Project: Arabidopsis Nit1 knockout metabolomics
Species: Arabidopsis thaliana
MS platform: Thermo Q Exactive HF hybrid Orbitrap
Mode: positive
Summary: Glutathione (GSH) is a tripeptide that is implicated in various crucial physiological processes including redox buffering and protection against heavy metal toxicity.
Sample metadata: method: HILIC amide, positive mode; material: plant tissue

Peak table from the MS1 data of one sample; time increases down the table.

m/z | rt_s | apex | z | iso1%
474.1609 | 422 | 9.6e5 | - | -
261.1561 | 422 | 2.1e6 | 1 | 14
222.1967 | 422 | 2.0e6 | 1 | 15
217.1186 | 423 | 7.9e5 | - | -
208.0139 | 424 | 5.5e6 | 1 | 8
118.0653 | 424 | 1.5e6 | - | -
171.1130 | 424 | 8.0e5 | - | -
133.1053 | 424 | 6.4e6 | 1 | 3
441.1793 | 424 | 2.0e6 | 1 | 19
479.1350 | 424 | 8.3e5 | - | -
69.0700 | 424 | 8.0e5 | - | -
88.0758 | 426 | 6.3e6 | - | -
146.0636 | 426 | 5.1e6 | - | -
188.1106 | 426 | 1.4e6 | - | -
290.0640 | 426 | 1.2e6 | 1 | 12
354.1188 | 428 | 5.5e6 | 1 | 18
321.0951 | 428 | 5.1e6 | 1 | 11
392.0747 | 428 | 1.6e6 | 1 | 15
207.0655 | 428 | 1.1e6 | 1 | 8
63.0637 | 428 | 1.0e6 | - | -
332.1344 | 428 | 2.6e6 | 1 | 15
440.1768 | 428 | 1.4e6 | - | -
461.1061 | 428 | 1.3e6 | 1 | 18
129.1215 | 429 | 5.8e6 | 1 | 5
208.1811 | 430 | 3.8e6 | 1 | 14
118.0653 | 430 | 1.4e6 | - | -
307.0793 | 430 | 9.9e5 | 1 | 12
342.1413 | 430 | 2.8e6 | 1 | 12
326.1448 | 430 | 2.1e6 | 1 | 15
380.0972 | 430 | 1.2e6 | 1 | 20
396.1770 | 430 | 1.1e6 | 1 | 19
180.0881 | 430 | 9.3e5 | 1 | 8
252.2073 | 431 | 4.5e6 | 1 | 15
263.0531 | 431 | 6.1e6 | 1 | 9
146.0604 | 432 | 4.1e6 | 1 | 10
325.1398 | 432 | 2.8e6 | - | -
793.3298 | 432 | 1.5e6 | 1 | 35
323.0565 | 432 | 2.8e6 | 1 | 11
100.0758 | 433 | 6.1e6 | - | -
576.2294 | 433 | 1.8e6 | 1 | 28
117.1024 | 433 | 8.6e5 | - | -
386.1306 | 434 | 5.7e6 | 1 | 16
224.0776 | 434 | 5.2e6 | 1 | 7
74.0965 | 434 | 4.3e6 | - | -
335.0741 | 434 | 2.3e6 | 1 | 12
256.2022 | 434 | 2.0e6 | 1 | 17
541.9995 | 434 | 1.8e6 | 1 | 19
146.0813 | 434 | 1.6e6 | 1 | 8
483.1141 | 434 | 1.5e6 | 1 | 16
303.1931 | 434 | 1.5e6 | - | -
504.0435 | 434 | 1.5e6 | 1 | 18
466.0876 | 434 | 9.7e5 | 1 | 18
328.1969 | 435 | 9.0e5 | - | -
262.1917 | 435 | 8.1e5 | - | -
282.1200 | 436 | 6.4e6 | 1 | 11
217.1185 | 436 | 1.9e6 | 1 | 12
72.0809 | 436 | 5.8e6 | - | -
70.0653 | 436 | 1.5e6 | - | -
522.2009 | 437 | 6.3e6 | 1 | 25
260.0535 | 437 | 5.4e6 | 1 | 10
176.0110 | 437 | 4.2e6 | 1 | 6
393.0796 | 437 | 8.3e5 | - | -
158.0612 | 437 | 7.0e6 | 1 | 5
279.1109 | 437 | 7.9e5 | - | -
118.0686 | 438 | 5.8e6 | 1 | 6
271.1512 | 438 | 5.1e6 | 1 | 11
439.2192 | 438 | 2.3e6 | 1 | 22
133.0320 | 438 | 2.0e6 | - | -
305.1211 | 439 | 6.0e6 | 1 | 13
88.0758 | 439 | 5.8e6 | - | -
74.0966 | 439 | 3.7e6 | - | -
123.0554 | 439 | 3.5e6 | 1 | 4
250.1475 | 439 | 5.9e6 | 1 | 10
100.0758 | 439 | 5.8e6 | - | -
422.1662 | 440 | 3.7e6 | 1 | 19
288.1040 | 440 | 3.1e6 | 1 | 12
118.0653 | 440 | 1.4e6 | - | -
443.0956 | 440 | 2.3e6 | 1 | 19
427.1212 | 440 | 9.0e5 | - | -
414.1626 | 440 | 8.3e5 | - | -
116.0708 | 441 | 1.4e6 | - | -
225.0759 | 441 | 1.3e6 | - | -
134.0813 | 441 | 1.2e6 | - | -
244.2135 | 441 | 4.9e6 | 1 | 12
263.0531 | 441 | 3.8e6 | 1 | 9
309.0409 | 441 | 2.4e6 | 1 | 7
432.1870 | 441 | 1.6e6 | 1 | 23
247.0792 | 442 | 1.3e6 | - | -
85.0285 | 442 | 1.0e6 | - | -
158.0272 | 442 | 4.0e6 | - | -
141.0005 | 442 | 1.5e6 | - | -
141.0660 | 443 | 5.3e6 | 1 | 5
181.0586 | 443 | 3.6e6 | 1 | 6
197.0326 | 443 | 2.9e6 | 1 | 8
74.0965 | 444 | 3.9e6 | - | -
123.0669 | 444 | 3.0e6 | 1 | 5
380.0777 | 444 | 8.4e5 | 1 | 21
212.1761 | 445 | 4.8e6 | 1 | 13
253.0588 | 445 | 3.8e6 | 1 | 7
413.0486 | 445 | 3.3e6 | 1 | 17
375.0926 | 445 | 3.1e6 | 1 | 16
397.0747 | 445 | 2.0e6 | 1 | 23
237.0848 | 445 | 2.0e6 | 1 | 11
215.1025 | 445 | 9.6e5 | - | -
363.0692 | 445 | 8.8e5 | - | -
118.0864 | 446 | 5.7e6 | - | -
233.0247 | 446 | 4.7e6 | 1 | 7
244.0794 | 446 | 3.0e6 | 1 | 9
131.1293 | 446 | 2.8e6 | 1 | 7
319.0795 | 446 | 1.5e6 | 1 | 15
234.0200 | 446 | 1.1e6 | - | -
175.1192 | 446 | 9.0e5 | - | -
146.0636 | 446 | 5.7e6 | - | -
305.1211 | 446 | 5.6e6 | 1 | 14
350.0865 | 446 | 2.3e6 | 1 | 13
85.0285 | 446 | 1.5e6 | 1 | 5
180.0869 | 446 | 6.2e6 | 1 | 7
198.0975 | 446 | 3.7e6 | 1 | 8
383.1165 | 446 | 2.2e6 | 1 | 15
127.0391 | 446 | 1.5e6 | - | -
359.0856 | 446 | 8.7e5 | - | -
291.1667 | 446 | 8.4e5 | - | -
194.1179 | 446 | 8.1e5 | - | -
124.0871 | 447 | 3.4e6 | 1 | 7
130.0500 | 447 | 2.1e6 | 1 | 8
184.0583 | 447 | 1.3e6 | - | -
200.0324 | 447 | 1.2e6 | - | -
145.0497 | 447 | 2.2e6 | - | -
72.0445 | 447 | 2.2e6 | - | -
201.1713 | 447 | 1.8e6 | - | -
356.1568 | 447 | 1.0e6 | - | -
88.0758 | 448 | 5.9e6 | - | -
214.0750 | 448 | 4.6e6 | 1 | 6
252.0305 | 448 | 4.3e6 | - | -
236.0565 | 448 | 2.6e6 | - | -
203.0440 | 448 | 9.3e5 | - | -
289.9864 | 448 | 8.8e5 | - | -
274.0124 | 448 | 2.6e6 | - | -
134.0813 | 448 | 2.5e6 | 1 | 7
258.0385 | 448 | 8.7e5 | - | -
100.0758 | 449 | 5.5e6 | - | -
286.1500 | 449 | 1.1e6 | - | -
314.1449 | 450 | 1.1e6 | 1 | 6
168.0746 | 450 | 8.9e5 | - | -
217.0508 | 450 | 3.6e6 | - | -
147.0896 | 450 | 2.2e6 | - | -
199.1808 | 450 | 1.9e6 | - | -
128.0820 | 450 | 8.2e5 | - | -
195.0688 | 451 | 6.9e6 | 1 | 7
240.1267 | 451 | 2.3e6 | 1 | 11
328.1394 | 451 | 2.2e6 | 1 | 15
246.1339 | 451 | 1.0e6 | - | -
219.1341 | 451 | 8.9e5 | - | -
469.0985 | 452 | 6.2e6 | 1 | 16
118.0864 | 452 | 5.5e6 | - | -
452.0719 | 452 | 4.9e6 | 1 | 17
490.0278 | 452 | 3.0e6 | 1 | 18
553.1802 | 452 | 3.0e6 | 1 | 25
98.0602 | 452 | 2.9e6 | 1 | 12
537.2062 | 452 | 2.6e6 | 1 | 26
339.0481 | 452 | 2.2e6 | 1 | 16
512.0098 | 452 | 2.1e6 | 1 | 16
323.0741 | 452 | 2.0e6 | 1 | 12
353.1712 | 452 | 1.9e6 | 1 | 24
102.0551 | 452 | 1.6e6 | - | -
474.0539 | 452 | 1.6e6 | 1 | 16
142.0687 | 452 | 1.6e6 | - | -
410.0711 | 452 | 1.4e6 | 1 | 12
527.9837 | 452 | 1.4e6 | 1 | 15
158.0814 | 452 | 1.3e6 | - | -
394.0969 | 452 | 1.2e6 | 1 | 16
497.1296 | 452 | 1.1e6 | - | -
203.1393 | 452 | 9.3e5 | - | -
332.1342 | 452 | 8.9e5 | - | -
96.0809 | 452 | 8.2e5 | - | -
213.1237 | 452 | 8.0e5 | - | -
280.1758 | 452 | 5.8e6 | 1 | 13
399.0693 | 452 | 5.7e6 | 1 | 18
349.0900 | 452 | 4.3e6 | 1 | 15
299.0557 | 452 | 2.0e6 | - | -
160.1082 | 452 | 1.5e6 | - | -
120.0657 | 452 | 1.3e6 | - | -
378.1398 | 452 | 1.0e6 | - | -
383.0953 | 453 | 4.1e6 | 1 | 14
182.0815 | 453 | 3.3e6 | 1 | 12
104.0707 | 453 | 3.1e6 | - | -
250.0148 | 453 | 2.5e6 | - | -
203.2233 | 453 | 2.4e6 | 1 | 13
249.0374 | 453 | 2.0e6 | - | -
333.1161 | 453 | 5.2e6 | 1 | 14
154.0952 | 453 | 4.0e6 | - | -
160.0792 | 453 | 3.1e6 | 1 | 8
86.0602 | 453 | 1.9e6 | - | -
244.0796 | 453 | 1.6e6 | - | -
496.0357 | 453 | 1.3e6 | 1 | 18
258.1138 | 453 | 1.3e6 | - | -
140.0683 | 453 | 9.1e5 | - | -
497.9941 | 454 | 2.5e6 | 1 | 14
236.1318 | 454 | 2.4e6 | 1 | 11
87.0442 | 454 | 2.0e6 | - | -
90.9767 | 454 | 1.1e6 | - | -
64.0160 | 454 | 2.3e6 | 1 | 7
362.9269 | 455 | 1.4e6 | - | -
298.0254 | 455 | 1.0e6 | - | -
72.0809 | 455 | 6.3e6 | - | -
64.0160 | 455 | 6.0e6 | 1 | 3
158.9642 | 455 | 4.5e6 | - | -
550.0078 | 455 | 3.5e6 | 1 | 18
184.0405 | 455 | 2.5e6 | 1 | 9
324.0104 | 455 | 2.1e6 | - | -
294.9394 | 455 | 1.4e6 | - | -
617.9950 | 455 | 1.3e6 | - | -
391.9980 | 455 | 1.2e6 | - | -
296.0097 | 455 | 1.2e6 | - | -
148.0346 | 455 | 1.1e6 | - | -
228.0222 | 455 | 1.0e6 | - | -
236.0719 | 456 | 5.5e6 | 1 | 7
100.0758 | 456 | 4.6e6 | - | -
86.0602 | 456 | 3.8e6 | - | -
268.9625 | 456 | 9.0e5 | - | -
362.0707 | 457 | 6.0e6 | 1 | 14
70.0653 | 457 | 5.9e6 | - | -
221.0036 | 457 | 4.0e6 | 1 | 8
178.9929 | 457 | 3.9e6 | 1 | 7
154.1679 | 457 | 2.1e6 | - | -
271.0404 | 457 | 1.5e6 | - | -
200.9749 | 457 | 1.3e6 | - | -
348.0551 | 457 | 1.2e6 | - | -
242.9856 | 457 | 1.2e6 | - | -
174.0140 | 457 | 1.0e6 | - | -
147.0668 | 457 | 8.1e5 | - | -
225.0348 | 457 | 2.9e6 | 1 | 9
200.0180 | 457 | 1.1e6 | - | -
162.0585 | 458 | 5.5e6 | - | -
178.0357 | 458 | 5.0e6 | 1 | 6
114.0374 | 458 | 1.4e6 | - | -
251.1371 | 458 | 8.8e5 | - | -
218.0283 | 458 | 8.2e5 | - | -
138.0527 | 458 | 5.2e6 | - | -
468.0046 | 458 | 2.8e6 | 1 | 7
180.0745 | 458 | 2.0e6 | - | -
276.0033 | 458 | 1.9e6 | - | -
274.0901 | 458 | 1.9e6 | - | -
342.1763 | 458 | 1.8e6 | 1 | 20
195.0243 | 458 | 1.8e6 | - | -
286.1401 | 458 | 1.6e6 | 1 | 20
263.1369 | 458 | 1.4e6 | - | -
182.0306 | 458 | 1.3e6 | - | -
237.1213 | 458 | 1.2e6 | - | -
214.0123 | 458 | 9.8e5 | - | -
446.0224 | 458 | 8.5e5 | - | -
132.0479 | 458 | 4.3e6 | - | -
244.0795 | 458 | 2.7e6 | - | -
205.0685 | 458 | 2.7e6 | - | -
347.1316 | 458 | 2.6e6 | - | -
331.1003 | 458 | 2.3e6 | - | -
347.0954 | 458 | 2.1e6 | - | -
349.1110 | 458 | 2.1e6 | - | -
497.9941 | 458 | 2.0e6 | - | -
170.0484 | 458 | 1.9e6 | - | -
275.0675 | 458 | 1.9e6 | - | -
344.0838 | 458 | 1.8e6 | - | -
192.0302 | 458 | 1.6e6 | - | -
240.0505 | 458 | 1.5e6 | - | -
324.0940 | 458 | 1.4e6 | - | -
180.0494 | 458 | 1.0e6 | - | -
118.0322 | 458 | 1.0e6 | - | -
130.0323 | 458 | 9.5e5 | - | -
329.1380 | 458 | 8.8e5 | - | -
350.1072 | 458 | 7.8e5 | - | -
158.0926 | 459 | 5.3e6 | 1 | 7
327.1224 | 459 | 5.2e6 | 1 | 18
308.1221 | 459 | 4.9e6 | 1 | 15
130.0864 | 459 | 4.2e6 | 1 | 5
250.0149 | 459 | 2.9e6 | - | -
182.0787 | 459 | 2.1e6 | - | -
316.1607 | 459 | 1.9e6 | 1 | 11
168.0455 | 459 | 1.9e6 | - | -
243.0479 | 459 | 1.5e6 | - | -
258.1139 | 459 | 1.3e6 | - | -
80.2772 | 459 | 1.3e6 | - | -
445.0924 | 459 | 1.1e6 | - | -
210.0375 | 459 | 1.1e6 | - | -
375.1532 | 459 | 1.1e6 | 1 | 14
693.0722 | 459 | 9.8e5 | - | -
217.0508 | 459 | 9.1e5 | - | -
211.0692 | 459 | 8.7e5 | - | -
257.0634 | 459 | 8.1e5 | - | -
188.0556 | 459 | 7.9e5 | - | -
160.0970 | 459 | 3.8e6 | - | -
532.1677 | 459 | 2.4e6 | 1 | 18
315.1223 | 459 | 2.3e6 | - | -
213.0372 | 459 | 1.4e6 | - | -
101.0599 | 459 | 8.4e5 | - | -
198.0975 | 460 | 6.7e6 | - | -
180.0868 | 460 | 2.7e6 | - | -
414.1046 | 460 | 2.5e6 | - | -
85.0285 | 460 | 9.8e5 | - | -
444.1153 | 460 | 1.3e6 | - | -
69.0337 | 460 | 1.1e6 | - | -
383.1164 | 460 | 4.9e6 | 1 | 14
219.0268 | 460 | 2.3e6 | - | -
66.1157 | 460 | 1.3e6 | - | -
257.1169 | 460 | 1.1e6 | - | -
154.1557 | 461 | 1.7e6 | - | -
68.1298 | 461 | 8.6e5 | - | -
263.0741 | 461 | 4.8e6 | 1 | 7
278.0639 | 461 | 3.8e6 | - | -
102.1279 | 461 | 1.2e6 | - | -
249.0374 | 462 | 6.0e6 | 1 | 9
74.0965 | 462 | 5.1e6 | - | -
124.0394 | 462 | 3.5e6 | 1 | 11
225.0848 | 462 | 2.7e6 | - | -
131.1293 | 462 | 2.6e6 | - | -
187.0369 | 462 | 2.3e6 | - | -
512.2066 | 462 | 1.4e6 | 1 | 33
69.2708 | 462 | 1.2e6 | - | -
113.0000 | 462 | 1.1e6 | - | -
227.1393 | 462 | 6.2e6 | 1 | 14
337.0899 | 462 | 5.8e6 | 1 | 12
491.1642 | 462 | 4.4e6 | 1 | 23
302.1351 | 462 | 2.1e6 | 1 | 17
531.1902 | 462 | 2.1e6 | 1 | 24
315.0989 | 462 | 1.0e6 | - | -
113.1075 | 462 | 8.2e5 | - | -
423.0727 | 462 | 6.5e6 | 1 | 14
300.1657 | 462 | 5.4e6 | 1 | 12
228.1081 | 462 | 4.2e6 | 1 | 9
272.1343 | 462 | 3.5e6 | 1 | 8
175.1080 | 462 | 2.7e6 | - | -
352.2237 | 462 | 2.7e6 | 1 | 19
430.1746 | 462 | 2.7e6 | 1 | 17
261.1160 | 462 | 2.4e6 | - | -
255.1078 | 462 | 2.3e6 | 1 | 14
507.1385 | 462 | 1.2e6 | - | -
217.0895 | 462 | 1.2e6 | - | -
305.1421 | 462 | 1.1e6 | - | -
210.0975 | 462 | 1.0e6 | - | -
143.0817 | 462 | 9.9e5 | - | -
434.1122 | 462 | 9.6e5 | - | -
129.0370 | 462 | 9.1e5 | - | -
191.1215 | 462 | 8.6e5 | - | -
190.1076 | 462 | 8.5e5 | - | -
228.1710 | 463 | 1.4e6 | - | -
219.1342 | 463 | 1.1e6 | - | -
268.1217 | 463 | 8.1e5 | 1 | 11
384.1155 | 463 | 4.5e6 | - | -
325.1399 | 464 | 5.2e6 | 1 | 18
74.0966 | 464 | 4.1e6 | - | -
333.1160 | 464 | 3.9e6 | 1 | 12
146.0813 | 464 | 3.4e6 | 1 | 6
206.1026 | 464 | 2.7e6 | 1 | 8
154.0976 | 464 | 2.5e6 | 1 | 7
213.1238 | 464 | 1.9e6 | 1 | 10
194.1026 | 464 | 1.9e6 | 1 | 9
349.0904 | 464 | 1.9e6 | 1 | 14
328.1607 | 464 | 1.7e6 | 1 | 13
341.0849 | 464 | 1.6e6 | 1 | 12
286.0328 | 464 | 1.4e6 | - | -
148.0594 | 464 | 1.4e6 | - | -
240.2075 | 464 | 1.4e6 | 1 | 13
252.1081 | 464 | 1.2e6 | - | -
270.0588 | 464 | 1.2e6 | - | -
388.1818 | 464 | 8.1e5 | 1 | 25
141.0660 | 465 | 1.5e6 | - | -
505.2276 | 465 | 1.3e6 | 1 | 28
243.0382 | 465 | 8.5e5 | - | -
98.0602 | 465 | 3.0e6 | 1 | 6
227.0642 | 465 | 1.4e6 | - | -
205.0823 | 465 | 1.3e6 | - | -
203.0530 | 465 | 1.1e6 | - | -
205.1186 | 466 | 4.1e6 | 1 | 10
363.1668 | 466 | 1.8e6 | 1 | 20
164.0920 | 466 | 1.4e6 | - | -
352.1477 | 467 | 3.9e6 | 1 | 13
240.1710 | 467 | 3.9e6 | 1 | 14
310.0782 | 467 | 2.0e6 | 1 | 9
365.0862 | 467 | 1.5e6 | 1 | 13
234.0435 | 467 | 9.0e5 | - | -
224.0768 | 467 | 3.1e6 | 1 | 7
118.0653 | 467 | 1.7e6 | - | -
162.1127 | 467 | 1.8e6 | 1 | 8
130.0500 | 467 | 1.6e6 | - | -
114.0552 | 467 | 1.4e6 | - | -
272.1245 | 467 | 8.2e5 | - | -
231.1707 | 468 | 2.1e6 | 1 | 12
198.0377 | 468 | 2.0e6 | - | -
176.0556 | 468 | 1.9e6 | 1 | 9
214.0118 | 468 | 1.5e6 | - | -
81.0449 | 468 | 1.1e6 | - | -
220.1183 | 469 | 4.0e6 | 1 | 11
445.1572 | 469 | 3.9e6 | 1 | 19
150.0763 | 469 | 2.8e6 | - | -
335.1318 | 469 | 2.3e6 | 1 | 14
294.1011 | 469 | 1.9e6 | - | -
187.1080 | 469 | 1.7e6 | - | -
351.1058 | 469 | 1.4e6 | - | -
335.0954 | 469 | 1.3e6 | 1 | 11
190.1440 | 469 | 1.1e6 | - | -
351.0693 | 469 | 1.0e6 | 1 | 16
